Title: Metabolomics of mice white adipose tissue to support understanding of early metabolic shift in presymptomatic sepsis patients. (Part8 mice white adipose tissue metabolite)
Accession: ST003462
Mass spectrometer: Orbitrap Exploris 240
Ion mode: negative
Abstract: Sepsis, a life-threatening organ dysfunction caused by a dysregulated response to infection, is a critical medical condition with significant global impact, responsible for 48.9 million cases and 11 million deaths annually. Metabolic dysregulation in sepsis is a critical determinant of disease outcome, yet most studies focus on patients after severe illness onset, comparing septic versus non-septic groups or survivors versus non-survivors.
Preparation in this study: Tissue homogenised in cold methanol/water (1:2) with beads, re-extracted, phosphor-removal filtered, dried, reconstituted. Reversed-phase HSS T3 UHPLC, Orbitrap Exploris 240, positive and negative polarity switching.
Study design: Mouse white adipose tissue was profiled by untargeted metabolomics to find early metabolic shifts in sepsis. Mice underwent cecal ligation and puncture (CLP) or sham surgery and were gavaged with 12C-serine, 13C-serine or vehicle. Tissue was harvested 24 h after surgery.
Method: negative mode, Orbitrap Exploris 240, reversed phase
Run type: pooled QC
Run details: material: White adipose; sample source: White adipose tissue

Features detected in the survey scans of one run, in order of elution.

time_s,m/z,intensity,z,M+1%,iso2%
577,403.849,3.3e4,-,-,-
577,89.941,3.2e4,-,-,-
578,223.901,1.3e5,-,-,-
578,705.411,4.2e4,-,-,-
578,233.890,4.1e4,-,-,-
578,166.994,3.4e4,-,-,-
578,579.814,3.3e4,-,-,-
578,219.951,1.1e5,-,-,-
578,318.798,4.5e4,-,-,-
579,538.826,3.3e4,-,-,-
579,102.957,3.3e4,-,-,-
579,302.874,3.1e4,-,-,-
580,426.829,5.0e4,-,-,-
580,517.779,4.5e4,-,-,-
580,209.919,4.2e4,-,-,-
580,690.750,3.7e4,-,-,-
580,319.890,3.3e4,-,-,-
580,308.864,5.2e4,-,-,-
580,538.801,3.9e4,-,-,-
581,102.934,7.6e4,-,-,-
581,201.867,4.1e4,-,-,-
581,114.949,4.0e4,-,-,-
581,284.878,3.8e4,-,-,-
581,398.887,3.6e4,-,-,-
581,271.874,3.5e4,-,-,-
581,115.957,3.2e4,-,-,-
582,362.941,4.5e4,-,-,-
582,333.864,3.7e4,-,-,-
582,343.893,3.2e4,-,-,-
583,171.879,4.3e4,-,-,-
584,223.901,1.1e5,-,-,-
584,102.934,7.2e4,-,-,-
584,75.009,3.3e4,-,-,-
584,149.004,3.8e4,-,-,-
585,402.851,3.7e4,-,-,-
585,372.900,3.7e4,-,-,-
586,219.951,9.5e4,-,-,-
586,598.854,4.8e4,-,-,-
586,860.677,4.0e4,-,-,-
586,471.327,4.0e4,-,-,-
586,182.902,3.9e4,-,-,-
586,119.033,3.6e4,-,-,-
586,611.717,3.2e4,-,-,-
586,248.922,3.1e4,-,-,-
586,133.907,1.4e5,-,-,-
586,524.775,5.4e4,-,-,-
586,204.897,4.1e4,-,-,-
586,390.873,3.7e4,-,-,-
587,219.845,5.0e4,-,-,-
587,202.929,3.6e4,-,-,-
588,474.781,4.4e4,-,-,-
588,616.768,4.2e4,-,-,-
588,204.974,3.6e4,-,-,-
588,678.796,3.7e4,-,-,-
588,541.824,3.5e4,-,-,-
590,219.950,9.2e4,-,-,-
590,669.749,4.9e4,-,-,-
590,212.921,4.7e4,-,-,-
590,346.864,4.4e4,-,-,-
590,147.942,3.6e4,-,-,-
590,539.826,3.1e4,-,-,-
591,793.689,3.2e4,-,-,-
592,238.858,4.2e4,-,-,-
592,617.767,3.5e4,-,-,-
592,206.855,6.0e4,-,-,-
592,458.862,5.0e4,-,-,-
592,576.862,3.2e4,-,-,-
593,690.750,4.0e4,-,-,-
593,530.792,3.7e4,-,-,-
594,660.824,5.3e4,-,-,-
594,134.047,3.3e4,-,-,-
594,223.901,1.2e5,-,-,-
594,414.851,3.7e4,-,-,-
594,244.884,3.2e4,-,-,-
595,463.890,3.3e4,-,-,-
596,274.960,3.7e4,-,-,-
596,347.841,3.3e4,-,-,-
596,219.951,1.0e5,-,-,-
596,102.934,9.0e4,-,-,-
596,241.914,5.9e4,-,-,-
596,136.906,3.8e4,-,-,-
596,488.778,3.5e4,-,-,-
596,355.849,3.5e4,-,-,-
597,673.742,4.5e4,-,-,-
597,86.947,3.5e4,-,-,-
597,182.902,3.4e4,-,-,-
597,251.915,3.2e4,-,-,-
598,263.866,4.3e4,-,-,-
598,464.803,4.1e4,-,-,-
598,384.874,3.8e4,-,-,-
598,348.839,3.7e4,-,-,-
598,159.008,3.6e4,-,-,-
598,89.941,3.6e4,-,-,-
598,176.949,3.5e4,-,-,-
598,556.720,3.4e4,-,-,-
598,582.882,3.2e4,-,-,-
599,619.016,5.9e4,-,-,-
599,620.017,3.9e4,-,-,-
599,309.174,3.2e4,-,-,-
599,102.933,6.4e4,-,-,-
599,158.893,3.7e4,-,-,-
599,214.880,3.3e4,-,-,-
599,604.044,3.3e4,-,-,-
600,264.889,4.8e4,-,-,-
601,557.871,3.5e4,-,-,-
601,588.331,8.4e4,-,-,-
601,233.890,4.8e4,-,-,-
601,573.789,4.5e4,-,-,-
601,342.854,4.2e4,-,-,-
602,407.187,1.2e5,-,-,-
602,496.790,5.4e4,-,-,-
602,485.131,5.3e4,-,-,-
602,424.178,5.0e4,-,-,-
602,203.074,4.3e4,-,-,-
602,274.960,4.0e4,-,-,-
602,186.888,3.4e4,-,-,-
602,483.792,3.2e4,-,-,-
603,564.331,1.6e5,1,31,-
603,341.076,6.3e4,-,-,-
603,475.175,5.0e4,-,-,-
603,305.870,3.4e4,-,-,-
603,390.099,6.9e4,-,-,-
603,380.070,5.4e4,-,-,-
603,553.118,4.3e4,-,-,-
603,538.826,3.2e4,-,-,-
604,294.880,4.1e4,-,-,-
604,408.191,3.8e4,-,-,-
604,550.800,3.7e4,-,-,-
605,327.906,4.3e4,-,-,-
605,131.944,3.9e4,-,-,-
605,162.934,3.8e4,-,-,-
605,357.922,3.6e4,-,-,-
605,344.864,3.5e4,-,-,-
605,236.920,3.2e4,-,-,-
605,308.863,5.0e4,-,-,-
605,468.816,4.1e4,-,-,-
605,314.848,3.3e4,-,-,-
605,330.899,3.3e4,-,-,-
606,126.874,5.0e4,-,-,-
606,384.874,3.8e4,-,-,-
607,200.859,8.2e4,-,-,-
607,102.934,7.7e4,-,-,-
607,83.931,4.4e4,-,-,-
607,201.867,4.0e4,-,-,-
607,216.870,3.7e4,-,-,-
607,89.941,3.4e4,-,-,-
607,117.000,3.3e4,-,-,-
608,860.679,3.1e4,-,-,-
609,464.163,5.3e4,-,-,-
609,266.896,4.1e4,-,-,-
609,619.767,5.1e4,-,-,-
609,248.922,3.3e4,-,-,-
609,132.923,3.2e4,-,-,-
609,608.735,3.2e4,-,-,-
610,515.823,5.0e4,-,-,-
610,182.902,4.8e4,-,-,-
610,426.829,3.9e4,-,-,-
610,365.885,3.7e4,-,-,-
610,159.887,3.5e4,-,-,-
610,290.890,3.5e4,-,-,-
610,189.940,3.4e4,-,-,-
611,147.947,4.8e4,-,-,-
611,162.934,4.3e4,-,-,-
611,164.895,4.0e4,-,-,-
611,186.934,3.8e4,-,-,-
611,339.807,5.9e4,-,-,-
611,690.750,3.8e4,-,-,-
611,507.876,3.7e4,-,-,-
611,189.889,3.5e4,-,-,-
612,462.878,8.6e4,-,-,-
613,102.933,6.8e4,-,-,-
613,327.831,5.0e4,-,-,-
613,348.839,3.4e4,-,-,-
613,594.838,3.3e4,-,-,-
613,790.695,3.2e4,-,-,-
613,209.919,4.4e4,-,-,-
613,178.904,3.5e4,-,-,-
614,544.818,4.5e4,-,-,-
615,118.993,4.4e4,-,-,-
615,518.831,4.3e4,-,-,-
615,186.888,4.3e4,-,-,-
615,673.742,3.4e4,-,-,-
616,274.960,3.5e4,-,-,-
616,165.894,3.4e4,-,-,-
617,517.779,3.8e4,-,-,-
617,284.878,3.2e4,-,-,-
617,198.932,4.2e4,-,-,-
617,147.942,4.1e4,-,-,-
617,306.908,3.5e4,-,-,-
617,611.717,3.4e4,-,-,-
617,293.179,3.3e4,-,-,-
618,474.781,4.6e4,-,-,-
618,299.259,4.4e4,-,-,-
618,778.711,4.0e4,-,-,-
619,219.950,1.1e5,-,-,-
619,257.920,4.8e4,-,-,-
619,228.897,3.9e4,-,-,-
619,102.934,7.2e4,-,-,-
619,297.925,4.0e4,-,-,-
619,793.691,3.9e4,-,-,-
619,343.893,3.2e4,-,-,-
621,83.931,3.8e4,-,-,-
621,426.829,3.7e4,-,-,-
621,102.957,3.4e4,-,-,-
621,452.923,3.9e4,-,-,-
621,204.974,3.9e4,-,-,-
621,192.890,3.8e4,-,-,-
621,414.851,3.2e4,-,-,-
622,486.786,5.1e4,-,-,-
622,154.974,3.8e4,-,-,-
622,541.824,3.5e4,-,-,-
622,579.813,3.4e4,-,-,-
622,398.887,3.2e4,-,-,-
623,678.797,3.7e4,-,-,-
623,219.950,7.9e4,-,-,-
623,102.934,7.0e4,-,-,-
623,450.842,3.8e4,-,-,-
623,309.174,3.4e4,-,-,-
623,407.879,3.1e4,-,-,-
625,262.858,3.7e4,-,-,-
626,238.858,4.3e4,-,-,-
626,346.864,4.0e4,-,-,-
626,624.707,4.0e4,-,-,-
627,173.876,3.5e4,-,-,-
627,223.901,1.5e5,-,-,-
627,127.942,4.9e4,-,-,-
627,756.740,4.2e4,-,-,-
627,451.808,4.1e4,-,-,-
627,186.888,4.1e4,-,-,-
627,417.849,3.8e4,-,-,-
627,550.799,3.4e4,-,-,-
627,538.826,3.4e4,-,-,-
628,617.767,4.1e4,-,-,-
628,132.923,3.6e4,-,-,-
628,102.933,8.3e4,-,-,-
628,320.834,4.6e4,-,-,-
628,256.868,4.2e4,-,-,-
628,321.872,3.2e4,-,-,-
629,349.867,5.8e4,-,-,-
629,157.863,3.6e4,-,-,-
629,204.897,3.5e4,-,-,-
629,357.922,3.5e4,-,-,-
630,309.857,4.8e4,-,-,-
630,535.807,3.2e4,-,-,-
630,241.914,7.0e4,-,-,-
630,174.926,6.1e4,-,-,-
630,507.876,3.5e4,-,-,-
630,174.951,3.5e4,-,-,-
630,372.900,3.3e4,-,-,-
631,318.798,4.7e4,-,-,-
631,602.766,3.1e4,-,-,-
632,147.942,3.8e4,-,-,-
632,251.938,4.8e4,-,-,-
632,669.750,4.1e4,-,-,-
632,348.839,3.2e4,-,-,-
633,324.908,3.8e4,-,-,-
633,355.850,3.2e4,-,-,-
634,130.984,3.7e4,-,-,-
634,285.853,3.2e4,-,-,-
635,860.677,3.7e4,-,-,-
635,246.908,3.6e4,-,-,-
635,189.889,3.3e4,-,-,-
635,538.802,3.1e4,-,-,-
636,469.284,1.7e5,1,35,-
636,582.881,4.6e4,-,-,-
636,474.781,4.5e4,-,-,-
636,690.751,4.1e4,-,-,-
636,325.907,3.5e4,-,-,-
636,538.826,3.5e4,-,-,-
636,189.940,3.4e4,-,-,-
636,398.887,3.2e4,-,-,-
636,212.911,1.1e5,-,-,-
636,201.867,4.6e4,-,-,-
636,380.922,4.2e4,-,-,-
636,271.874,3.9e4,-,-,-
636,204.974,3.9e4,-,-,-
636,131.944,3.8e4,-,-,-
636,244.884,3.7e4,-,-,-
636,297.925,3.4e4,-,-,-
637,300.953,3.2e4,-,-,-
638,654.806,5.1e4,-,-,-
638,218.952,3.9e4,-,-,-
638,219.951,2.0e5,-,-,-
638,525.808,1.9e5,-,-,-
638,656.714,1.9e5,-,-,-
638,222.951,1.6e5,-,-,-
638,446.161,1.1e5,-,-,-
638,561.865,9.7e4,-,-,-
638,262.858,9.5e4,-,-,-
638,175.962,8.8e4,-,-,-
638,511.829,7.9e4,-,-,-
638,436.132,7.9e4,-,-,-
638,132.923,7.6e4,-,-,-
638,474.192,7.4e4,-,-,-
638,342.825,5.3e4,-,-,-
638,302.874,5.1e4,-,-,-
638,176.949,4.9e4,-,-,-
638,410.812,4.8e4,-,-,-
638,517.779,4.7e4,-,-,-
638,83.931,4.7e4,-,-,-
638,124.891,4.6e4,-,-,-
638,89.941,4.4e4,-,-,-
638,451.808,4.2e4,-,-,-
638,202.929,3.6e4,-,-,-
638,611.718,3.5e4,-,-,-
638,309.174,3.5e4,-,-,-
638,147.935,3.4e4,-,-,-
639,426.104,7.2e4,-,-,-
639,390.872,5.0e4,-,-,-
639,402.867,4.0e4,-,-,-
639,276.896,3.8e4,-,-,-
639,384.874,3.6e4,-,-,-
640,102.934,8.4e4,-,-,-
640,556.720,4.5e4,-,-,-
640,146.884,4.0e4,-,-,-
640,428.100,3.4e4,-,-,-
640,394.818,3.2e4,-,-,-
640,117.000,3.7e4,-,-,-
640,178.961,3.7e4,-,-,-
641,147.947,5.5e4,-,-,-
641,171.947,4.4e4,-,-,-
641,285.853,3.8e4,-,-,-
641,221.843,3.5e4,-,-,-
642,174.865,3.5e4,-,-,-
642,161.885,3.2e4,-,-,-
644,513.311,1.1e5,-,-,-
644,414.851,3.2e4,-,-,-
644,102.934,6.7e4,-,-,-
644,669.750,4.0e4,-,-,-
644,535.808,3.6e4,-,-,-
644,214.926,3.3e4,-,-,-
644,312.836,3.3e4,-,-,-
646,541.824,4.4e4,-,-,-
646,860.676,3.7e4,-,-,-
646,748.724,3.5e4,-,-,-
646,660.824,5.3e4,-,-,-
646,186.888,4.2e4,-,-,-
646,756.739,3.8e4,-,-,-
646,539.825,3.6e4,-,-,-
646,141.868,3.5e4,-,-,-
646,597.789,3.5e4,-,-,-
647,522.777,3.6e4,-,-,-
647,519.778,3.5e4,-,-,-
647,477.778,3.2e4,-,-,-
648,131.944,3.9e4,-,-,-
649,321.211,7.8e4,-,-,-
649,306.908,3.4e4,-,-,-
650,557.871,3.9e4,-,-,-
650,319.890,3.8e4,-,-,-
650,673.743,3.5e4,-,-,-
650,557.337,6.7e4,-,-,-
650,192.890,4.0e4,-,-,-
651,394.818,3.3e4,-,-,-
651,474.193,3.3e4,-,-,-
651,306.859,3.3e4,-,-,-
652,463.891,3.4e4,-,-,-
652,219.951,1.2e5,-,-,-
652,223.901,1.1e5,-,-,-
652,244.884,3.7e4,-,-,-
652,221.842,3.2e4,-,-,-
652,403.849,3.1e4,-,-,-
653,524.775,6.2e4,-,-,-
653,189.889,4.1e4,-,-,-
653,474.781,3.7e4,-,-,-
653,343.893,3.7e4,-,-,-
653,344.864,3.2e4,-,-,-
653,102.934,8.1e4,-,-,-
653,147.942,3.7e4,-,-,-
653,690.750,3.5e4,-,-,-
653,778.711,3.3e4,-,-,-
655,616.768,4.7e4,-,-,-
655,468.817,4.1e4,-,-,-
655,526.773,3.3e4,-,-,-
655,325.907,3.2e4,-,-,-
655,178.904,4.1e4,-,-,-
655,452.923,3.6e4,-,-,-
656,624.755,4.3e4,-,-,-
656,193.997,3.7e4,-,-,-
657,601.364,5.2e4,-,-,-
657,407.879,3.6e4,-,-,-
657,191.860,8.9e4,-,-,-
657,384.874,3.7e4,-,-,-
657,134.047,3.4e4,-,-,-
657,290.890,3.3e4,-,-,-
658,274.960,4.2e4,-,-,-
658,209.919,3.8e4,-,-,-
658,214.880,3.5e4,-,-,-
659,223.901,1.0e5,-,-,-
659,464.803,4.6e4,-,-,-
659,186.888,3.9e4,-,-,-
660,312.172,5.1e4,-,-,-
660,250.884,4.9e4,-,-,-
660,297.925,3.9e4,-,-,-
660,594.838,3.6e4,-,-,-
661,538.826,3.5e4,-,-,-
661,157.863,3.2e4,-,-,-
661,576.862,4.8e4,-,-,-
661,164.895,4.0e4,-,-,-
661,790.696,3.7e4,-,-,-
661,271.228,3.4e4,-,-,-
